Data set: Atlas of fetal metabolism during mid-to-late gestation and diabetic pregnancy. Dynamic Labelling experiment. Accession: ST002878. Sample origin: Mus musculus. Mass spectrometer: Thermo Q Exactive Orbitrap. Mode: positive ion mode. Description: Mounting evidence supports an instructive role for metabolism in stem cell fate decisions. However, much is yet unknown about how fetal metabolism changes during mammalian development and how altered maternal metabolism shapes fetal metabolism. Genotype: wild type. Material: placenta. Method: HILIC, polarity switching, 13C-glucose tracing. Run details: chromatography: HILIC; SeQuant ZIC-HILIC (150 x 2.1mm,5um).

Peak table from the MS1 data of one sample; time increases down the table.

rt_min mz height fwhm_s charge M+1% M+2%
22.00 274.9433 8.7e4 302 - - -
22.00 102.0132 4.4e4 299 - - -
22.00 212.0809 1.8e4 82 - - -
22.00 142.0054 7.8e3 302 - - -
22.00 156.9741 6.9e3 220 - - -
22.00 313.9409 6.4e3 151 - - -
22.00 299.9560 3.8e3 265 - - -
22.00 160.9666 3.0e3 36 - - -
22.00 171.1201 2.9e3 85 - - -
22.00 275.9561 2.9e3 33 - - -
22.00 146.1173 2.8e3 46 - - -
22.05 120.0236 9.7e4 46 - - -
22.05 199.9801 1.2e4 207 - - -
22.05 554.8140 1.1e4 220 - - -
22.05 368.8942 4.6e3 214 - - -
22.05 100.9792 4.4e3 164 - - -
22.05 687.9239 3.9e3 138 - - -
22.05 184.0729 3.5e3 46 - - -
22.05 73.0653 3.2e3 118 - - -
22.05 347.9650 3.2e3 42 - - -
22.05 262.1430 3.1e3 39 - - -
22.05 131.0814 3.0e3 85 - - -
22.05 463.1454 2.8e3 33 - - -
22.11 378.8994 2.5e4 292 - - -
22.11 234.9671 1.0e4 221 - - -
22.11 278.9404 6.4e3 207 - - -
22.11 212.0597 5.8e3 20 - - -
22.11 154.0530 4.4e3 98 - - -
22.11 132.1018 4.3e3 174 - - -
22.11 410.0167 3.8e3 49 - - -
22.11 227.1021 3.8e3 59 - - -
22.11 295.9303 3.3e3 59 - - -
22.11 313.9329 3.1e3 52 - - -
22.11 120.0808 2.9e3 39 - - -
22.11 206.0246 2.5e3 20 - - -
22.16 198.0006 5.4e4 309 - - -
22.16 212.1053 4.2e4 423 - - -
22.16 275.9429 9.6e3 299 - - -
22.16 346.9809 8.6e3 164 - - -
22.16 152.0703 3.7e3 191 - - -
22.16 262.1238 3.4e3 36 - - -
22.16 415.9132 3.0e3 59 - - -
22.16 194.1366 2.9e3 33 - - -
22.16 152.1068 2.9e3 16 - - -
22.16 159.0648 2.3e3 29 - - -
22.21 104.0708 8.5e4 227 - - -
22.21 215.0939 2.4e4 416 - - -
22.21 274.9933 2.3e4 244 - - -
22.21 145.0186 2.3e4 241 - - -
22.21 212.1084 1.9e4 336 - - -
22.21 250.9936 1.8e4 211 - - -
22.21 163.0291 1.4e4 217 - - -
22.21 277.9567 1.1e4 221 - - -
22.21 235.9639 7.7e3 161 - - -
22.21 260.9424 6.9e3 151 - - -
22.21 156.0024 6.8e3 141 - - -
22.21 215.0159 6.3e3 56 - - -
22.21 394.8890 6.1e3 157 - - -
22.21 162.0451 5.7e3 151 - - -
22.21 810.7384 5.4e3 220 - - -
22.21 129.1273 4.7e3 419 - - -
22.21 373.9441 4.1e3 82 - - -
22.21 222.9628 3.8e3 72 - - -
22.21 468.8535 3.6e3 72 - - -
22.21 472.8661 3.6e3 26 - - -
22.21 258.9663 3.5e3 65 - - -
22.21 293.9461 3.2e3 52 - - -
22.21 532.8323 2.8e3 49 - - -
22.21 149.0262 2.6e3 20 - - -
22.27 119.0396 6.9e4 282 - - -
22.27 139.0292 7.1e3 151 - - -
22.27 78.0135 6.7e3 181 - - -
22.27 538.8378 5.8e3 241 - - -
22.27 315.0787 5.5e3 52 - - -
22.27 569.9547 5.1e3 69 - - -
22.27 317.9332 4.4e3 211 - - -
22.27 367.9103 4.2e3 108 - - -
22.27 352.9704 3.7e3 82 - - -
22.27 449.9000 3.6e3 52 - - -
22.27 148.0602 3.3e3 56 - - -
22.27 258.8951 3.0e3 20 - - -
22.27 691.7912 2.8e3 23 - - -
22.32 311.9440 5.9e4 214 - - -
22.32 351.9364 4.8e4 285 - - -
22.32 293.9335 2.1e4 220 - - -
22.32 338.9069 1.5e4 224 - - -
22.32 156.9866 1.4e4 147 - - -
22.32 180.0024 1.4e4 161 - - -
22.32 276.9066 3.4e3 29 - - -
22.32 104.0726 2.5e3 33 - - -
22.38 174.0006 7.3e4 231 - - -
22.38 214.0984 5.0e4 416 - - -
22.38 179.9901 1.6e4 312 - - -
22.38 453.8705 1.5e4 157 - - -
22.38 334.9600 7.6e3 79 - - -
22.38 431.8898 7.4e3 65 - - -
22.38 112.0758 6.0e3 52 - - -
22.38 294.9176 4.5e3 79 - - -
22.38 118.0686 4.2e3 144 - - -
22.38 259.9638 3.6e3 65 - - -
22.38 138.0912 3.3e3 56 - - -
22.38 175.9974 3.1e3 33 - - -
22.38 275.9928 3.0e3 29 - - -
22.43 257.9670 2.7e4 278 - - -
22.43 121.0188 1.7e4 194 - - -
22.43 251.9776 1.5e4 217 - - -
22.43 294.9300 8.3e3 167 - - -
22.43 290.9172 6.2e3 221 - - -
22.43 223.9798 5.1e3 265 - - -
22.43 275.9227 4.5e3 147 - - -
22.43 498.8468 4.4e3 200 - - -
22.43 277.0942 4.0e3 46 - - -
22.43 174.0131 3.4e3 46 - - -
22.43 439.8395 3.2e3 40 - - -
22.43 165.0085 3.2e3 26 - - -
22.43 101.0793 2.7e3 29 - - -
22.43 158.0963 2.6e3 43 - - -
22.49 197.0166 5.5e4 268 - - -
22.49 96.0239 1.2e4 231 - - -
22.49 174.9846 1.0e4 214 - - -
22.49 545.9971 7.0e3 217 - - -
22.49 329.9544 6.9e3 79 - - -
22.49 471.8818 5.0e3 157 - - -
22.49 225.1229 4.2e3 227 - - -
22.49 175.0002 4.1e3 137 - - -
22.49 122.0028 3.6e3 65 - - -
22.49 350.0506 3.4e3 16 - - -
22.54 256.9830 2.6e4 261 - - -
22.54 234.9510 8.3e3 217 - - -
22.54 254.0629 5.7e3 210 - - -
22.54 173.0166 5.1e3 200 - - -
22.54 199.0001 3.6e3 231 - - -
22.54 206.0246 3.3e3 26 - - -
22.54 786.7805 2.8e3 33 - - -
22.60 155.9900 2.6e4 227 - - -
22.60 216.9531 8.2e3 154 - - -
22.60 146.1173 3.3e3 26 - - -
22.65 572.8250 7.4e3 217 - - -
22.65 199.9969 6.5e3 224 - - -
22.65 274.9588 4.3e3 191 - - -
22.65 282.9246 3.5e3 65 - - -
22.65 264.1585 3.4e3 121 - - -
22.65 151.0752 3.1e3 26 - - -
22.70 129.0909 6.9e3 312 - - -
22.70 353.9201 6.5e3 244 - - -
22.70 112.0757 5.7e3 26 - - -
22.70 454.8550 5.1e3 171 - - -
22.70 315.9280 4.7e3 184 - - -
22.70 188.0243 3.4e3 29 - - -
22.70 95.0399 3.4e3 92 - - -
22.70 100.9793 3.3e3 26 - - -
22.76 280.1206 8.0e3 26 - - -
22.76 445.1184 3.6e3 59 - - -
22.81 132.0654 5.4e3 436 - - -
22.87 212.0780 7.8e3 17 - - -
22.87 124.0505 3.3e3 59 - - -
22.93 234.9171 2.9e4 17 - - -
22.93 168.9458 2.1e4 23 - - -
22.93 212.0810 1.6e4 40 - - -
22.93 274.9097 1.5e4 13 - - -
22.93 252.0245 1.1e4 17 - - -
22.93 296.0508 9.6e3 23 - - -
22.98 318.9379 2.4e4 30 - - -
22.98 137.1323 1.9e4 374 - - -
22.98 421.1718 1.5e4 17 - - -
22.98 335.1565 9.3e3 24 - - -
22.98 215.1636 7.5e3 191 - - -
23.04 405.1983 1.0e5 17 1 23 -
23.04 294.2055 9.9e4 14 - - -
23.04 275.2573 8.9e4 10 - - -
23.04 353.2059 8.7e4 17 1 25 -
23.04 400.2429 7.7e4 17 1 22 -
23.04 318.2991 7.6e4 10 - - -
23.04 279.1582 7.5e4 14 - - -
23.04 222.1482 7.1e4 10 - - -
23.04 314.3042 7.0e4 14 - - -
23.04 212.1639 6.7e4 14 - - -
23.04 286.2732 6.3e4 14 - - -
23.04 193.1333 6.2e4 27 1 13 -
23.04 166.0860 5.0e4 13 - - -
23.04 203.1064 4.5e4 14 - - -
23.04 319.2832 4.5e4 14 - - -
23.04 199.1690 4.2e4 17 - - -
23.04 258.2422 4.1e4 14 - - -
23.04 283.1645 4.0e4 20 - - -
23.04 177.1271 3.8e4 14 - - -
23.04 233.1894 3.6e4 14 - - -
23.04 107.0704 3.4e4 24 - - -
23.04 199.1437 3.3e4 17 - - -
23.04 217.1581 3.2e4 14 - - -
23.04 340.3199 3.1e4 10 - - -
23.04 163.0750 3.1e4 14 - - -
23.04 259.1684 3.1e4 14 - - -
23.04 335.1954 2.9e4 17 - - -
23.04 111.1170 2.9e4 24 - - -
23.04 415.2102 2.9e4 14 - - -
23.04 135.0803 2.7e4 17 - - -
23.04 177.0543 2.6e4 14 - - -
23.04 123.1168 2.5e4 63 - - -
23.04 107.0493 2.5e4 17 - - -
23.04 107.0857 2.4e4 234 - - -
23.04 406.2210 2.3e4 14 - - -
23.04 139.1115 2.1e4 191 - - -
23.04 195.1377 2.0e4 17 - - -
23.04 135.1166 1.9e4 20 - - -
23.04 304.8985 1.9e4 30 - - -
23.04 127.1117 1.9e4 30 - - -
23.04 308.1846 1.9e4 10 - - -
23.04 227.2002 1.8e4 14 - - -
23.04 151.0963 1.8e4 20 - - -
23.04 248.2000 1.8e4 10 - - -
23.04 370.2324 1.7e4 17 - - -
23.04 195.1741 1.7e4 17 - - -
23.04 243.1485 1.7e4 17 - - -
23.04 262.2372 1.7e4 14 - - -
23.04 121.1012 1.7e4 17 - - -
23.04 81.0703 1.6e4 53 - - -
23.04 329.0040 1.6e4 14 - - -
23.04 327.0070 1.5e4 20 - - -
23.04 244.9320 1.5e4 30 - - -
23.04 149.1322 1.5e4 17 - - -
23.04 141.0907 1.5e4 178 - - -
23.04 249.1845 1.5e4 13 - - -
23.04 163.1114 1.4e4 13 - - -
23.04 186.1486 1.4e4 24 - - -
23.04 112.1073 1.4e4 17 - - -
23.04 153.1271 1.2e4 171 - - -
23.04 238.1432 1.2e4 13 - - -
23.04 336.1791 1.2e4 14 - - -
23.04 255.2308 1.2e4 10 - - -
23.04 299.2572 1.2e4 10 - - -
23.04 147.1165 1.2e4 13 - - -
23.04 291.1695 1.1e4 27 - - -
23.04 251.2000 1.0e4 13 - - -
23.04 244.1325 1.0e4 23 - - -
23.04 213.1844 1.0e4 23 - - -
23.04 278.9023 1.0e4 27 - - -
23.04 223.1685 9.8e3 24 - - -
23.04 322.9090 9.5e3 37 - - -
23.04 156.1017 8.9e3 34 - - -
23.04 184.1328 8.8e3 24 - - -
23.04 185.1533 8.1e3 27 - - -
23.04 191.1638 8.0e3 23 - - -
23.04 105.0701 7.7e3 30 - - -
23.04 167.1427 6.7e3 27 - - -
23.04 404.8573 6.6e3 17 - - -
23.04 153.0657 5.9e3 44 - - -
23.04 149.0959 5.4e3 37 - - -
23.09 158.1537 9.2e4 17 - - -
23.09 282.2782 7.1e4 13 - - -
23.09 238.1795 7.1e4 13 - - -
23.09 280.2627 6.9e4 13 - - -
23.09 211.1689 6.6e4 13 - - -
23.09 193.1583 6.6e4 17 - - -
23.09 117.0699 6.3e4 17 - - -
23.09 197.1281 5.0e4 13 - - -
23.09 170.1173 4.8e4 13 - - -
23.09 278.2105 4.7e4 13 - - -
23.09 196.1693 4.7e4 13 - - -
23.09 175.1478 4.3e4 13 - - -
23.09 168.1380 4.2e4 17 - - -
23.09 119.0855 4.0e4 20 - - -
23.09 327.0770 3.9e4 10 - - -
23.09 200.1641 3.8e4 17 - - -
23.09 272.2576 3.5e4 13 - - -
23.09 153.0907 3.4e4 17 - - -
23.09 214.1795 3.4e4 17 - - -
23.09 336.3248 3.3e4 10 - - -
23.09 137.0959 3.2e4 20 - - -
23.09 198.1848 3.1e4 13 - - -
23.09 190.0496 3.0e4 17 - - -
23.09 197.1532 2.8e4 17 - - -
23.09 142.1224 2.8e4 17 - - -
23.09 224.2002 2.7e4 10 - - -
23.09 250.1776 2.4e4 13 - - -
23.09 156.1380 2.4e4 17 - - -
23.09 209.1646 2.2e4 13 - - -
23.09 226.1797 2.2e4 17 - - -
23.09 125.0960 2.1e4 20 - - -
23.09 208.1693 2.1e4 10 - - -
23.09 194.1537 2.1e4 13 - - -
23.09 151.1115 2.1e4 412 - - -
23.09 142.1588 2.0e4 13 - - -
23.09 256.2266 1.8e4 13 - - -
23.09 133.1010 1.7e4 20 - - -
23.09 184.1692 1.7e4 13 - - -
23.09 209.1535 1.6e4 17 - - -
23.09 278.2471 1.6e4 10 - - -
23.09 178.1223 1.6e4 24 - - -
23.09 188.1279 1.6e4 13 - - -
23.09 254.1742 1.5e4 17 - - -
23.09 140.1067 1.5e4 17 - - -
23.09 152.1067 1.5e4 13 - - -
23.09 169.1220 1.5e4 128 - - -
23.09 382.8757 1.5e4 34 - - -
23.09 183.1378 1.4e4 20 - - -
23.09 98.0603 1.3e4 20 - - -
23.09 261.1589 1.2e4 17 - - -
23.09 170.1536 1.2e4 13 - - -
23.09 229.1794 1.2e4 13 - - -
23.09 181.1219 1.1e4 23 - - -
23.09 165.1271 1.1e4 17 - - -
23.09 213.1593 1.1e4 23 - - -
23.09 235.1690 1.0e4 43 - - -
23.09 93.0702 9.7e3 20 - - -
23.09 179.1427 9.1e3 13 - - -
23.09 171.1010 9.1e3 34 - - -
23.09 165.1019 8.5e3 17 - - -
23.09 83.0860 7.9e3 44 - - -
23.09 176.1067 7.8e3 27 - - -
23.09 225.1842 7.7e3 20 - - -
23.09 196.1329 7.1e3 27 - - -
23.09 163.0387 6.6e3 132 - - -
23.09 192.1379 6.4e3 17 - - -
23.09 126.0549 5.8e3 90 - - -
23.15 237.1955 9.3e4 17 1 15 -
23.15 200.2005 8.2e4 10 - - -
23.15 95.0858 7.9e4 50 - - -
23.15 228.2316 7.3e4 13 - - -
23.15 247.1798 6.9e4 13 - - -
23.15 172.1692 6.9e4 13 - - -
23.15 210.1849 6.5e4 13 - - -
23.15 194.1174 5.5e4 27 - - -
23.15 310.3095 4.1e4 13 - - -
23.15 154.1223 3.3e4 17 - - -
23.15 112.1080 3.3e4 13 - - -
23.15 249.1955 3.1e4 10 - - -
23.15 222.1847 3.1e4 13 - - -
23.15 186.1849 3.0e4 17 - - -
23.15 144.1381 2.9e4 17 - - -
23.15 321.3142 2.9e4 10 - - -
23.15 125.0709 2.8e4 17 - - -
23.15 220.1691 2.7e4 13 - - -
23.15 284.2941 2.6e4 10 - - -
23.15 166.1224 2.2e4 17 - - -
23.15 180.1016 2.1e4 20 - - -
23.15 225.1957 2.0e4 17 - - -
23.15 396.9150 1.9e4 64 - - -
23.15 169.1333 1.8e4 20 - - -
23.15 227.2110 1.8e4 20 - - -
23.15 209.0595 1.6e4 17 - - -
23.15 151.0863 1.3e4 20 - - -
23.15 182.1173 1.2e4 20 - - -
23.15 313.9824 1.2e4 70 - - -
23.15 112.0761 1.1e4 232 - - -
23.15 138.0911 1.0e4 17 - - -
23.15 136.0755 9.2e3 70 - - -
23.15 164.1067 8.1e3 14 - - -
23.15 280.9827 7.8e3 319 - - -
23.15 195.1126 7.3e3 24 - - -
23.15 137.0707 7.2e3 34 - - -
23.15 170.1286 6.3e3 20 - - -
23.15 438.8833 6.1e3 47 - - -
23.21 295.0696 9.8e4 14 - - -
23.21 122.0964 7.1e4 17 - - -
23.21 100.0760 4.4e4 636 - - -
23.21 113.1092 1.8e4 14 - - -
23.21 113.0710 1.3e4 43 - - -
23.21 103.9558 1.3e4 27 - - -
23.21 340.3565 9.0e3 10 - - -
23.21 136.1119 9.0e3 50 - - -
23.21 153.1383 7.9e3 17 - - -
23.26 125.1073 5.6e4 24 - - -
23.26 181.1696 2.9e4 17 - - -
23.26 112.1082 2.8e4 30 - - -
23.26 158.0962 2.1e4 20 - - -
23.26 369.3828 1.6e4 27 - - -
23.26 123.9643 1.3e4 30 - - -
23.26 195.1853 1.3e4 13 - - -
23.26 221.0166 5.7e3 33 - - -
23.26 105.9539 5.1e3 17 - - -
23.32 246.2421 9.2e4 13 1 13 -
23.32 146.9801 6.9e4 37 - - -
23.32 274.2732 4.8e4 13 - - -
23.32 121.9661 2.5e4 37 - - -
23.32 341.3515 1.7e4 23 - - -
23.32 198.0911 1.7e4 13 - - -
23.32 391.9593 1.4e4 101 - - -
23.32 205.1332 1.3e4 13 - - -
23.32 685.4334 1.2e4 20 - - -
23.32 144.0805 1.2e4 20 - - -
23.32 285.2891 1.0e4 27 - - -
23.32 73.7163 9.7e3 17 - - -
23.32 138.0660 8.1e3 30 - - -
23.32 148.0601 7.1e3 77 - - -
23.32 518.8990 6.0e3 70 - - -
23.32 234.0905 4.4e3 17 - - -
23.32 196.0966 3.4e3 40 - - -
23.38 218.2109 4.3e4 20 - - -
23.38 212.0905 3.8e4 24 - - -
23.38 313.3203 2.3e4 23 1 21 -
23.38 662.4983 9.0e3 13 - - -
23.38 766.5149 7.8e3 17 - - -
23.38 708.5094 7.4e3 17 - - -
23.38 387.1607 5.8e3 40 - - -
23.38 132.0653 4.9e3 54 - - -
23.43 145.0758 1.5e4 20 - - -
23.43 154.0529 6.7e3 77 - - -
23.43 97.0763 5.2e3 33 - - -
23.43 128.0817 4.7e3 44 - - -
